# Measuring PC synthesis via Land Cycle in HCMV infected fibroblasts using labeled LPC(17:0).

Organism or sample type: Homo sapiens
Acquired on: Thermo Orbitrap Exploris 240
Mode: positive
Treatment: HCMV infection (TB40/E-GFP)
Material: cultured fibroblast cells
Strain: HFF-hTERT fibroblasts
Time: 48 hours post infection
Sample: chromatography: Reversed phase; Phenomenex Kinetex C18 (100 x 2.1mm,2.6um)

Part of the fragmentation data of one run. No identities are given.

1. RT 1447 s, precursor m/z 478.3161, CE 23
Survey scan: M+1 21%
dominant, over 60%: m/z 133.063 204.023 273.898

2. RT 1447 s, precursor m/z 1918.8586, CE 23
dominant, over 60%: m/z 155.481 246.154 279.968 782.065

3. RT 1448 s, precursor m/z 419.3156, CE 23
dominant, over 60%: m/z 203.085
major, 25 to 60%: m/z 124.320 124.779
minor, 5 to 25%: m/z 66.297 87.753 105.667 122.288 166.829 201.348 316.433

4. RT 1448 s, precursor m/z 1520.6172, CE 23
dominant, over 60%: m/z 260.720 437.509 492.794 499.739 526.536 583.266 843.768 956.208 1100.469 1475.579

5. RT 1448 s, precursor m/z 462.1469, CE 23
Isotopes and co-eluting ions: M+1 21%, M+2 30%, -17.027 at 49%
dominant, over 60%: m/z 71.006 73.954 75.027 92.928 213.977 240.014

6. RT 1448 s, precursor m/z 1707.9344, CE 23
dominant, over 60%: m/z 180.660 261.891 438.317 448.364 623.193 702.278 768.883 1604.263

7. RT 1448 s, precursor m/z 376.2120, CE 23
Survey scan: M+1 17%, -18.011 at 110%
dominant, over 60%: m/z 75.063 94.960 120.019 189.915 192.874

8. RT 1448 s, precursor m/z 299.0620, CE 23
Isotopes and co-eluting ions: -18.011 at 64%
dominant, over 60%: m/z 123.840 174.840 182.960 217.216 293.007

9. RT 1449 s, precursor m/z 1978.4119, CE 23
dominant, over 60%: m/z 410.573 643.362 1114.062 1305.232 1436.752

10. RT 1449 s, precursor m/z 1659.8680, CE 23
dominant, over 60%: m/z 202.089 347.257
major, 25 to 60%: m/z 163.324 284.532 292.496 353.521 918.273 1047.544

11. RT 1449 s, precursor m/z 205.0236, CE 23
dominant, over 60%: m/z 205.023
minor, 5 to 25%: m/z 84.959

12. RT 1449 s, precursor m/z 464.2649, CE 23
dominant, over 60%: m/z 106.007 122.928 142.812 157.970 181.819 278.256 379.823 444.396 448.523

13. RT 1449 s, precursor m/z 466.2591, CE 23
dominant, over 60%: m/z 55.435 60.303 65.837 67.421 112.499 154.458 176.624 273.795 290.993 393.736

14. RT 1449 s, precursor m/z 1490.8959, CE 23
dominant, over 60%: m/z 382.660 728.220 748.736 1174.199 1355.527

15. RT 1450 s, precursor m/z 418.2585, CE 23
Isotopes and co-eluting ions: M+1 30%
dominant, over 60%: m/z 50.285 64.297 79.707 120.664 153.562 189.309 269.144

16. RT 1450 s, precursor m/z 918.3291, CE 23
dominant, over 60%: m/z 181.037 182.502 228.937 230.454 243.479 279.634 351.549

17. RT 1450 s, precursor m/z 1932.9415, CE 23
dominant, over 60%: m/z 172.299 212.668 214.325 265.510 383.494 777.504 792.290 810.555 1526.756 1736.264

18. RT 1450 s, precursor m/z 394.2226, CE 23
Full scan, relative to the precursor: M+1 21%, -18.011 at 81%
dominant, over 60%: m/z 66.049 86.071 99.070 313.989

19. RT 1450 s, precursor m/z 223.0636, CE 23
dominant, over 60%: m/z 223.063
minor, 5 to 25%: m/z 54.912 141.850 170.890 181.891 203.071

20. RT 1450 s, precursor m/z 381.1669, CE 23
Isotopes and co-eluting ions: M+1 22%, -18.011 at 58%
dominant, over 60%: m/z 381.167
minor, 5 to 25%: m/z 135.953 151.030 286.131 312.860

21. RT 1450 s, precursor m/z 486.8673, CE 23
dominant, over 60%: m/z 202.089
major, 25 to 60%: m/z 292.291 436.887 464.802

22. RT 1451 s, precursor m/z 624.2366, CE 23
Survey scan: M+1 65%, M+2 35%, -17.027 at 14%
dominant, over 60%: m/z 68.045 72.881 83.065 93.935 117.111 178.077 300.992 554.606

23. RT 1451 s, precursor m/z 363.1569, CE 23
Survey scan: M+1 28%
dominant, over 60%: m/z 363.156
major, 25 to 60%: m/z 233.054
minor, 5 to 25%: m/z 51.684 52.173 52.588 56.707 79.245 257.479

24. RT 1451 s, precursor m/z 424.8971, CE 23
dominant, over 60%: m/z 100.884 101.988 144.988 150.073 346.193 346.220

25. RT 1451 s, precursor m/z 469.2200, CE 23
dominant, over 60%: m/z 469.220
major, 25 to 60%: m/z 202.066 271.166
minor, 5 to 25%: m/z 324.739 398.994

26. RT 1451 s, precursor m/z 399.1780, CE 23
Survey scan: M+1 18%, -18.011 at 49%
dominant, over 60%: m/z 399.178
trace, up to 5%: m/z 100.920 126.885 232.093 321.118 353.759 360.148 368.420

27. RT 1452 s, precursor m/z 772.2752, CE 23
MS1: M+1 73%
dominant, over 60%: m/z 85.057 116.967 117.966 192.010 240.084 477.460

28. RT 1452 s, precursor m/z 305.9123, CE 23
dominant, over 60%: m/z 50.013 63.900 95.950 220.033 263.918

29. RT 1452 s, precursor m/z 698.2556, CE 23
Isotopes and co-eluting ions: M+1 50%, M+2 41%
dominant, over 60%: m/z 239.095 295.103 369.123
major, 25 to 60%: m/z 88.978 165.146 194.782 221.085 454.473 527.961 601.894

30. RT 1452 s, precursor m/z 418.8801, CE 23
dominant, over 60%: m/z 78.785 80.912 88.611 89.223 103.666 124.595 129.197 156.840 180.966 257.703
